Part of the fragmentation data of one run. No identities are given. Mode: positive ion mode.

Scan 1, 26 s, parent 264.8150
mz,intensity
60.082,3
69.032,7
80.045,4
81.072,3
85.029,3
91.042,3
97.033,3
101.022,3
104.108,100
109.032,10
120.045,4
126.059,3
127.035,16
129.057,4
186.977,3
190.848,7
212.085,3

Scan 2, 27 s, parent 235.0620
mz,intensity
56.051,4
56.055,2
74.060,2
86.060,5
102.055,17
114.057,3
118.087,100
132.066,23
160.063,3

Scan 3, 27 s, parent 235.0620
mz,intensity
56.050,11
60.044,2
74.062,2
86.060,16
86.068,2
88.042,4
102.056,55
104.072,2
114.055,12
118.087,100
119.090,3
132.066,67
133.074,4
143.081,2
160.065,8
189.090,2

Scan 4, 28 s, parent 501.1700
mz,intensity
140.071,62
141.073,3
146.046,14
160.063,6
177.087,3
255.098,100
256.101,9
285.111,3
303.119,35
304.122,4
321.129,50
322.135,4
339.141,4
465.172,16
466.183,3
483.182,15

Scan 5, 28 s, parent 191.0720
mz,intensity
81.070,7
84.045,100
85.025,6
85.032,7
88.076,6
96.082,14
98.060,7
98.097,51
112.116,8
114.093,8
120.082,7
128.071,21
130.065,10
131.057,10
131.068,13
133.092,6
145.071,11
146.066,10
146.093,6
146.100,7
147.087,7
156.087,7
160.108,8
163.103,6
173.112,9
174.082,7
174.158,19
176.080,7

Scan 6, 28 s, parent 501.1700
mz,intensity
140.071,71
141.075,2
146.045,15
160.061,4
255.098,100
256.101,8
285.109,3
303.119,37
321.130,50
322.136,4
339.141,4
465.172,18
483.184,14
484.192,3

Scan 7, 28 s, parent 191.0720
mz,intensity
72.051,18
81.075,28
85.032,50
86.059,23
90.056,24
98.099,99
105.069,18
107.074,19
117.049,19
118.070,33
119.063,18
120.087,22
121.090,21
131.073,100
132.069,41
132.081,48
133.063,21
133.088,28
145.079,30
146.060,20
146.093,45
146.103,26
150.075,25
173.078,27
174.078,18
174.089,21
174.099,26
174.149,25

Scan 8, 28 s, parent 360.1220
mz,intensity
72.081,15
85.027,45
85.036,47
97.028,35
109.031,25
112.052,15
112.116,27
127.035,36
127.042,31
129.067,15
130.098,19
145.048,100
154.091,67
160.059,20
171.113,21
172.095,35
181.061,17
182.082,14
194.084,20
196.110,20
198.085,13
202.095,14
223.078,13
241.082,13
245.103,17
257.127,19
272.056,15
281.098,18

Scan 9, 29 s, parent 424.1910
mz,intensity
226.144,8
244.155,100
245.158,12
406.207,44
407.211,8

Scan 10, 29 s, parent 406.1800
mz,intensity
144.065,3
162.077,2
226.144,8
244.155,100
245.159,11

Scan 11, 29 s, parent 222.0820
mz,intensity
79.055,12
81.068,7
81.073,13
90.048,9
91.054,77
92.058,6
103.058,6
107.051,57
108.053,7
118.042,65
119.047,39
119.058,13
120.052,5
120.085,4
122.083,4
124.039,20
132.081,7
135.045,100
136.043,4
136.050,5
136.074,7
141.070,7
147.097,5
163.098,5
176.074,5
177.103,5
178.083,5
204.048,5

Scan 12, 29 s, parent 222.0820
mz,intensity
77.043,6
79.057,14
80.050,8
80.058,9
81.065,7
91.053,74
91.060,44
96.049,7
107.051,44
115.057,7
118.039,53
118.046,31
119.048,24
119.055,23
121.069,7
124.041,72
125.046,11
134.096,8
134.103,10
135.038,30
135.045,100
144.091,9
163.037,7
163.045,7
178.091,7
178.131,9
204.104,11
205.102,9

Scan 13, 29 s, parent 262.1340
mz,intensity
83.086,3
84.046,2
96.045,6
97.029,22
112.112,7
115.039,7
126.057,3
127.040,8
130.050,4
144.066,21
145.051,2
162.077,11
226.144,8
244.155,100
245.158,10

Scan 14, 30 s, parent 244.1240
mz,intensity
55.056,5
69.035,6
72.044,2
79.055,3
83.086,9
83.093,4
84.046,8
85.031,5
96.045,18
97.030,100
98.033,2
98.064,3
99.047,4
110.100,5
112.109,6
112.116,3
115.041,19
116.078,2
122.105,2
126.055,6
127.039,16
144.066,39
144.074,8
145.049,3
162.076,12
226.145,11

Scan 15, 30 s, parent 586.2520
mz,intensity
244.156,79
245.164,3
262.162,4
406.210,10
568.261,100
569.268,17

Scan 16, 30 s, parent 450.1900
mz,intensity
162.077,3
226.152,3
244.153,36
244.166,8
245.157,8
270.151,3
414.198,5
432.205,100
433.204,12

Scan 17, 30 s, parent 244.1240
mz,intensity
55.055,6
69.034,11
80.051,3
81.034,4
83.084,8
83.091,6
84.045,6
85.026,3
85.032,2
96.045,41
97.029,100
98.036,2
98.061,3
98.096,4
99.045,3
100.039,4
102.055,2
110.097,2
112.114,11
115.040,20
126.057,6
127.040,20
144.066,49
145.049,4
162.074,8
162.081,4
178.125,2
226.143,11

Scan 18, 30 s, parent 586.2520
mz,intensity
226.144,4
244.156,81
245.156,4
245.168,4
262.176,2
406.204,10
406.225,6
407.213,4
550.248,3
568.262,100
569.268,19

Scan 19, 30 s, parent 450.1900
mz,intensity
144.063,3
162.073,2
189.063,2
226.143,3
244.157,40
245.160,6
288.162,3
414.198,4
432.207,100
433.208,24

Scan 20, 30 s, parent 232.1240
mz,intensity
55.057,5
69.040,5
72.044,28
79.058,3
81.076,4
83.087,9
84.045,2
84.093,3
85.028,23
85.035,5
86.097,2
96.044,4
98.094,3
100.115,4
112.112,3
114.056,53
115.064,2
122.101,3
130.073,3
132.067,51
133.077,5
168.117,3
172.132,3
178.124,2
196.135,5
214.144,100
214.179,5
215.144,10

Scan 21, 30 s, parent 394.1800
mz,intensity
112.113,2
144.072,2
214.148,5
226.145,19
227.145,3
244.156,100
245.152,4
245.164,8
358.197,6
376.199,12
376.223,3
377.211,5

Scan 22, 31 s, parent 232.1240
mz,intensity
60.044,6
72.045,23
72.052,8
81.074,2
82.029,2
82.066,3
83.082,5
83.087,4
85.027,9
85.033,16
88.041,2
96.045,3
112.114,2
114.055,28
114.095,3
115.041,4
132.066,56
149.067,2
214.115,3
214.145,100
215.142,2
215.152,11

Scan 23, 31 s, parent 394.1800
mz,intensity
162.087,4
214.143,2
226.145,20
227.152,3
244.156,100
245.159,9
262.174,2
358.186,4
376.201,27

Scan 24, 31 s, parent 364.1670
mz,intensity
81.033,2
100.935,2
129.056,2
130.095,4
132.065,4
156.067,2
164.038,2
166.069,3
174.059,5
174.093,2
183.076,2
186.067,4
192.124,4
196.133,22
200.058,3
203.053,5
214.145,100
215.147,3
232.093,2
241.138,4
252.129,2
255.101,3
262.826,3
276.134,2
276.907,4
283.078,2
346.192,27
347.126,3

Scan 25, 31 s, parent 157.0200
mz,intensity
65.043,7
69.078,7
70.071,8
71.015,9
80.057,5
83.013,14
83.045,4
84.014,4
93.038,5
99.009,4
99.040,7
105.055,8
109.030,4
110.031,4
111.040,50
111.047,100
112.048,5
115.054,6
122.063,6
126.046,5
130.067,8
142.069,7

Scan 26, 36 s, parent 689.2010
mz,intensity
348.083,68
419.776,93
528.755,68
537.082,100
559.959,71
590.775,75

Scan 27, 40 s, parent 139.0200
mz,intensity
57.938,3
66.032,3
66.036,5
67.032,3
68.006,3
68.050,3
72.996,10
78.038,4
79.052,2
81.045,4
81.073,5
84.960,6
93.046,100
94.021,5
94.029,14
94.035,17
94.051,5
94.067,3
95.059,2
104.046,2
121.039,24

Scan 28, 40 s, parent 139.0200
mz,intensity
66.032,23
66.037,5
67.029,5
68.049,4
78.025,4
80.976,14
81.068,4
84.958,5
93.045,100
94.024,4
94.031,31
94.039,6
94.051,18
95.060,9
98.968,7
121.042,25
121.073,10
122.027,4

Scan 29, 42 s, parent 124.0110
mz,intensity
51.018,3
53.036,3
77.040,4
78.035,100
79.034,4
79.041,3
80.049,60
106.026,3
106.033,3
107.062,3
122.026,6

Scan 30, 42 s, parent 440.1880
mz,intensity
107.051,3
127.040,2
240.107,2
242.139,18
260.149,100
261.149,4
261.163,11
278.175,4
279.176,2
404.187,3
404.202,3
422.203,74
423.203,13
423.221,5

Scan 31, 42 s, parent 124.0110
mz,intensity
52.019,3
78.014,3
78.034,100
79.042,8
79.047,4
80.046,29
80.051,91
81.053,5
106.028,7
122.025,6

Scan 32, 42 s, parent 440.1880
mz,intensity
98.074,2
116.114,2
134.101,3
141.100,2
144.069,5
145.049,2
162.077,2
183.984,2
202.113,5
242.143,9
243.142,4
244.160,3
260.119,3
260.152,100
261.148,5
278.119,2
278.162,3
404.203,6
406.095,3
422.204,81
423.202,12
423.220,4

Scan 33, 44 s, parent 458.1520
mz,intensity
84.045,12
84.053,6
93.018,4
123.046,18
129.076,4
148.065,9
149.069,5
156.106,4
158.068,6
188.067,5
189.059,4
200.078,5
217.065,6
218.095,5
244.058,7
260.099,4
261.075,10
261.090,23
261.102,9
269.162,6
270.990,13
278.114,12
279.108,11
296.128,100
297.128,17
301.812,5
385.133,4
441.182,4

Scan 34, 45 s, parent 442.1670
mz,intensity
110.062,7
130.057,6
130.088,22
131.083,6
143.060,5
189.986,6
193.058,6
196.097,6
196.105,6
197.977,7
207.004,6
216.127,43
217.131,9
234.129,8
244.119,45
245.109,6
245.118,6
260.118,5
262.121,26
262.134,100
262.144,35
280.113,8
281.123,5
289.074,6
289.969,7
313.043,5
383.981,5
399.083,13

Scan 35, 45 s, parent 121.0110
mz,intensity
66.034,15
66.038,13
77.038,9
78.047,7
93.045,100
93.053,30
94.047,5

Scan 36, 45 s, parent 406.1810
mz,intensity
84.044,5
114.059,4
116.108,5
121.101,4
145.064,10
155.043,8
155.977,7
171.057,4
178.123,11
184.075,3
187.030,4
199.967,4
212.977,5
215.037,4
217.077,3
226.150,24
229.958,6
239.912,4
244.118,4
244.152,100
244.164,54
245.169,5
245.180,4
247.082,5
262.161,7
301.070,4
330.988,4
352.166,9

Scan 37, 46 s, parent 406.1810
mz,intensity
84.042,3
99.049,3
112.116,3
127.047,3
127.085,10
129.052,3
142.023,3
144.029,5
162.078,10
172.976,5
184.136,4
186.075,3
208.055,3
209.045,5
210.080,3
213.016,4
215.056,4
223.065,3
228.035,5
244.156,100
245.147,6
245.162,20
248.991,3
249.873,3
261.051,4
284.020,4
284.999,3
341.009,3

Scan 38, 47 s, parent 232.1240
mz,intensity
68.052,5
72.040,3
72.045,19
72.054,3
73.050,2
83.084,5
84.958,5
85.029,13
96.040,3
98.098,2
112.117,3
114.055,31
114.062,12
119.013,5
123.000,3
127.081,2
132.065,30
132.074,7
140.054,5
142.068,3
158.061,4
188.060,3
188.072,2
197.051,3
197.139,2
214.146,100
215.060,2
215.142,5

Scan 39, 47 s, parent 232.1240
mz,intensity
71.010,3
72.080,3
83.088,7
83.095,4
84.991,3
85.026,17
85.036,21
86.059,12
96.051,4
114.057,35
115.056,3
118.082,3
132.066,23
132.079,14
133.067,9
142.048,3
152.072,4
154.022,4
154.072,3
168.094,4
173.113,4
183.972,3
188.069,3
196.132,3
214.143,100
215.142,7
215.154,8
221.099,3

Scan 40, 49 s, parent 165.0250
mz,intensity
77.038,12
77.043,10
80.049,8
91.047,4
91.059,10
92.062,14
93.071,4
93.076,9
94.043,4
95.053,27
97.048,3
103.056,4
106.065,4
107.073,3
108.041,3
108.046,4
120.082,20
121.055,5
121.064,5
121.089,100
121.100,13
125.049,5
135.028,4
135.037,5
148.075,7
149.049,14
151.063,4

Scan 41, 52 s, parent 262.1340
mz,intensity
55.061,2
83.087,4
84.090,3
96.042,9
96.048,14
97.030,17
97.039,9
108.044,3
112.114,12
112.123,2
115.035,6
127.042,5
130.051,8
144.067,20
145.054,4
154.097,4
162.080,16
163.084,3
178.126,2
226.143,19
244.156,100
245.160,10

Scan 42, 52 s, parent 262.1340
mz,intensity
83.086,3
85.031,3
96.043,11
96.050,5
97.028,19
98.062,2
112.113,6
115.040,10
126.047,2
127.036,3
127.044,7
129.018,2
130.049,11
144.061,7
144.070,11
145.048,3
145.073,2
154.086,3
154.092,3
162.075,4
162.082,4
198.943,2
226.143,10
227.150,6
244.157,100
245.156,8
245.167,2

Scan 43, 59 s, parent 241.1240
mz,intensity
70.062,26
82.978,20
84.043,22
84.084,24
97.081,23
98.100,24
102.051,28
105.040,51
111.067,25
115.993,23
118.920,47
124.076,28
126.092,20
128.109,44
130.070,24
133.989,28
136.932,28
151.091,22
158.070,20
168.107,100
168.143,70
190.104,26
198.131,22
207.094,39

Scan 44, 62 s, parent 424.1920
mz,intensity
154.100,2
226.140,4
226.152,5
227.153,2
232.009,2
244.118,2
244.154,100
245.158,14
245.172,4
262.167,3
288.066,2
406.202,23
406.220,14
407.209,9

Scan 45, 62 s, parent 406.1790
mz,intensity
109.032,5
112.105,5
112.120,9
130.979,7
143.033,6
145.050,5
152.049,5
178.130,7
226.135,5
234.076,5
236.958,5
239.131,7
244.152,100
254.016,11
293.050,8
298.139,12
388.187,5
389.195,5

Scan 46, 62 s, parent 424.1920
mz,intensity
85.032,3
127.043,2
144.064,3
144.076,3
145.055,3
226.137,4
231.025,2
244.155,100
245.160,12
262.933,2
406.211,37
407.208,2

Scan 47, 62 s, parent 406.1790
mz,intensity
100.110,11
112.109,4
118.051,5
127.034,4
144.071,6
162.082,4
168.039,3
179.121,4
194.020,7
207.034,9
226.138,10
226.148,20
228.144,4
244.157,100
245.154,3
255.997,4
268.878,5
279.154,11
281.046,3
285.922,8
305.083,4
325.828,4
344.048,7
362.064,4

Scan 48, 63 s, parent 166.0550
mz,intensity
72.936,6
84.963,100
88.952,5
102.972,5
103.054,7
106.063,12
107.052,10
107.075,7
108.089,5
120.071,5
121.046,6
121.088,5
121.099,26
148.048,5
151.058,10

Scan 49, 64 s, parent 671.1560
mz,intensity
167.074,15
179.042,67
189.043,14
215.052,14
233.044,15
321.078,16
329.073,14
373.080,15
380.973,14
425.009,15
492.682,29
505.119,67
505.139,16
506.126,22
506.185,18
515.074,17
517.001,13
572.069,24
574.157,13
585.054,14
611.201,19
646.294,18
654.185,30
671.147,100

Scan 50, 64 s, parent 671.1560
mz,intensity
189.030,2
284.002,3
302.120,2
311.078,4
321.087,6
414.915,3
473.883,2
483.908,2
495.131,2
505.119,7
505.135,4
512.159,2
541.917,2
573.053,2
598.991,2
609.192,2
671.166,100

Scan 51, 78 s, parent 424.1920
mz,intensity
144.074,3
145.064,3
226.144,6
244.155,100
245.157,10
286.166,3
406.207,26
406.227,3
407.211,10

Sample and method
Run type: blank
Study: CoverCrop RootExudates LCMS/MS DDA
Keywords: cover crops
